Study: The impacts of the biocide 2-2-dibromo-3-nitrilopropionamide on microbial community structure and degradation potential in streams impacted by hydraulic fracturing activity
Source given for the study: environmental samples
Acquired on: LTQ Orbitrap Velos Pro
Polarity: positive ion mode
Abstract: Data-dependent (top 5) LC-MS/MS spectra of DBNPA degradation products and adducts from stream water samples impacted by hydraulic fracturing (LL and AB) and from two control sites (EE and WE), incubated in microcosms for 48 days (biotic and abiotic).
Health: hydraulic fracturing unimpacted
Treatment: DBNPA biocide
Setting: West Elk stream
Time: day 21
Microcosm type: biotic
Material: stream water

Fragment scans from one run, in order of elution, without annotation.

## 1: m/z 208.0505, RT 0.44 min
x=119.9741 y=64; x=120.0238 y=49; x=136.0056 y=109; x=142.0188 y=225;
x=178.9094 y=273; x=188.0248 y=49; x=189.8642 y=44; x=196.9200 y=1000;
x=206.0352 y=45

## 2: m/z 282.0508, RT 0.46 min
x=119.9744 y=73; x=136.0058 y=65; x=140.0236 y=59; x=150.0775 y=1000;
x=236.0110 y=123; x=238.0173 y=55; x=246.8860 y=84; x=253.8843 y=175;
x=254.0224 y=166; x=264.8971 y=44; x=266.8923 y=472

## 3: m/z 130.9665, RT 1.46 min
x=77.9969 y=43; x=89.9403 y=60; x=112.9559 y=1000; x=117.9952 y=46;
x=119.9743 y=181; x=120.0235 y=72; x=130.9665 y=603

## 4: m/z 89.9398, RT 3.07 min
x=68.9935 y=89; x=71.0684 y=76; x=72.0806 y=97; x=77.9987 y=1000;
x=82.9965 y=638; x=85.8913 y=48; x=87.0040 y=666

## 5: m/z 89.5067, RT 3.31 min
x=68.9934 y=162; x=71.0684 y=45; x=77.9987 y=1000; x=82.9965 y=543;
x=87.0040 y=542

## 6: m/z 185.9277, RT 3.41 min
x=112.9559 y=478; x=113.9637 y=63; x=119.9742 y=46; x=123.9608 y=46;
x=125.9511 y=44; x=129.9709 y=64; x=132.9584 y=107; x=137.9512 y=49;
x=141.9585 y=69; x=141.9712 y=59; x=142.9425 y=71; x=143.9742 y=205;
x=144.8669 y=52; x=144.9660 y=159; x=153.9114 y=58; x=155.9615 y=61;
x=155.9744 y=179; x=158.9615 y=91; x=158.9852 y=46; x=160.9533 y=63;
x=162.8778 y=72; x=167.8823 y=56; x=167.9172 y=1000; x=167.9617 y=67;
x=169.9059 y=67; x=169.9772 y=55; x=171.9219 y=69; x=185.9278 y=518

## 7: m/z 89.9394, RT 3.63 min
x=68.9934 y=112; x=72.0444 y=70; x=77.9987 y=1000; x=82.9965 y=646;
x=87.0040 y=564

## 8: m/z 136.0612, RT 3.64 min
x=89.9398 y=50; x=107.9504 y=231; x=117.9348 y=1000

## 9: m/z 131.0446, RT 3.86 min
x=98.0475 y=135; x=104.0340 y=57; x=112.9559 y=1000; x=113.9635 y=48;
x=119.9503 y=41; x=119.9749 y=43

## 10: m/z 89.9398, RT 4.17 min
x=68.9934 y=112; x=71.9266 y=45; x=77.9987 y=1000; x=82.9965 y=569;
x=87.0040 y=605

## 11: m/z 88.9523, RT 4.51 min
x=51.9482 y=55; x=54.8954 y=64; x=55.9274 y=64; x=68.9935 y=129;
x=70.0472 y=54; x=70.9584 y=83; x=77.9988 y=1000; x=80.0187 y=62;
x=82.9965 y=610; x=87.0041 y=519

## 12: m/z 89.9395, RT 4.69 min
x=68.9932 y=114; x=72.9350 y=119; x=77.9987 y=1000; x=79.8906 y=66;
x=82.9965 y=478; x=85.0985 y=63; x=87.0040 y=388

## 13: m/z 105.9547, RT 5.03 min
x=55.9344 y=48; x=73.9449 y=229; x=87.9445 y=1000; x=91.9556 y=45;
x=105.9551 y=43

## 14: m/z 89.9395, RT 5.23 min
x=55.9325 y=47; x=68.9935 y=95; x=77.9987 y=1000; x=82.9965 y=696;
x=87.0040 y=510

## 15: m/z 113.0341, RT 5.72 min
x=57.0211 y=309; x=57.9394 y=173; x=70.0946 y=186; x=72.9370 y=1000;
x=76.9681 y=162; x=90.9716 y=196; x=95.0492 y=605; x=95.0854 y=292;
x=102.9422 y=182; x=105.9350 y=356

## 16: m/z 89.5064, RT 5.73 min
x=68.9934 y=119; x=77.9987 y=1000; x=82.9965 y=625; x=87.0041 y=562

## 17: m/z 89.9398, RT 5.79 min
x=68.9935 y=89; x=72.9350 y=58; x=77.9986 y=1000; x=82.9964 y=573;
x=87.0040 y=534

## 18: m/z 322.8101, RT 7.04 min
x=81.0735 y=58; x=90.1253 y=72; x=112.0695 y=67; x=127.0711 y=65;
x=212.9036 y=73; x=224.9320 y=231; x=226.8979 y=86; x=231.2026 y=82;
x=245.0534 y=64; x=247.1867 y=67; x=277.9447 y=73; x=282.2417 y=79;
x=287.1237 y=68; x=293.9226 y=1000; x=304.0240 y=698; x=304.7996 y=980;
x=305.0284 y=149; x=314.7395 y=66; x=322.8101 y=991

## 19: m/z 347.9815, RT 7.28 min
x=136.0618 y=837; x=249.8725 y=1000; x=250.0047 y=668; x=267.8831 y=562;
x=302.9237 y=94; x=329.8389 y=147

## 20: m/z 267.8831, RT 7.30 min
x=68.0159 y=42; x=72.9232 y=45; x=81.0007 y=49; x=136.0618 y=74;
x=178.8588 y=47; x=182.0448 y=1000; x=194.1002 y=45; x=223.1519 y=49;
x=241.2491 y=43; x=250.0709 y=135; x=250.9673 y=93

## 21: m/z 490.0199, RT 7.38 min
x=148.0640 y=44; x=178.0656 y=54; x=262.0189 y=46; x=273.0244 y=52;
x=276.0509 y=45; x=279.0727 y=47; x=327.8866 y=53; x=337.4151 y=53;
x=357.1476 y=49; x=384.7684 y=90; x=392.0336 y=70; x=401.7688 y=130;
x=402.7776 y=121; x=444.7733 y=86; x=444.8577 y=1000; x=451.3768 y=48;
x=462.7804 y=143; x=471.8500 y=111; x=472.0010 y=58; x=476.4804 y=54

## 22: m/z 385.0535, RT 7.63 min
x=116.1559 y=54; x=145.0392 y=50; x=148.8405 y=50; x=162.9750 y=51;
x=195.8894 y=55; x=226.8917 y=54; x=255.0815 y=51; x=280.2482 y=42;
x=294.8859 y=50; x=336.9214 y=55; x=361.7162 y=46; x=366.7554 y=1000;
x=367.0929 y=245; x=367.7563 y=73; x=367.8907 y=60; x=368.0764 y=467

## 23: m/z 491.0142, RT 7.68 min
x=129.9924 y=62; x=163.1973 y=73; x=206.1845 y=55; x=287.0714 y=57;
x=354.0334 y=81; x=392.9109 y=79; x=393.0279 y=125; x=402.7365 y=65;
x=409.4112 y=58; x=409.9597 y=68; x=418.7709 y=147; x=429.8494 y=117;
x=445.8266 y=1000; x=445.9579 y=156; x=446.0721 y=67; x=447.7978 y=68;
x=472.7467 y=359; x=472.8445 y=225; x=473.7504 y=263

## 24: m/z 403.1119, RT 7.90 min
x=306.0486 y=60; x=324.8802 y=129; x=358.0561 y=182; x=359.0594 y=1000;
x=385.8401 y=61; x=386.8364 y=210

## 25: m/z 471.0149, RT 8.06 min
x=372.9819 y=474; x=390.9922 y=58; x=425.9007 y=1000; x=452.8304 y=648

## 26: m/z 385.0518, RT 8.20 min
x=350.0639 y=55; x=366.0606 y=53; x=367.0645 y=147; x=367.0924 y=311;
x=368.0764 y=1000

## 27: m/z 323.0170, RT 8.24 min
x=251.0336 y=138; x=280.8731 y=172; x=295.0235 y=212; x=304.0238 y=1000;
x=305.0273 y=484; x=323.0183 y=931

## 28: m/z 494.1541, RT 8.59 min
x=449.0982 y=1000; x=475.8432 y=108; x=476.8394 y=137

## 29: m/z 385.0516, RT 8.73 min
x=350.0659 y=65; x=367.0627 y=61; x=367.0923 y=274; x=368.0766 y=1000

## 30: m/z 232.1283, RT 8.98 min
x=104.8489 y=44; x=129.0659 y=96; x=136.0619 y=111; x=144.0769 y=368;
x=146.0924 y=331; x=172.1331 y=79; x=176.0492 y=107; x=188.9846 y=163;
x=204.0446 y=1000; x=204.0887 y=57; x=205.0479 y=135; x=214.1192 y=91;
x=214.1439 y=614
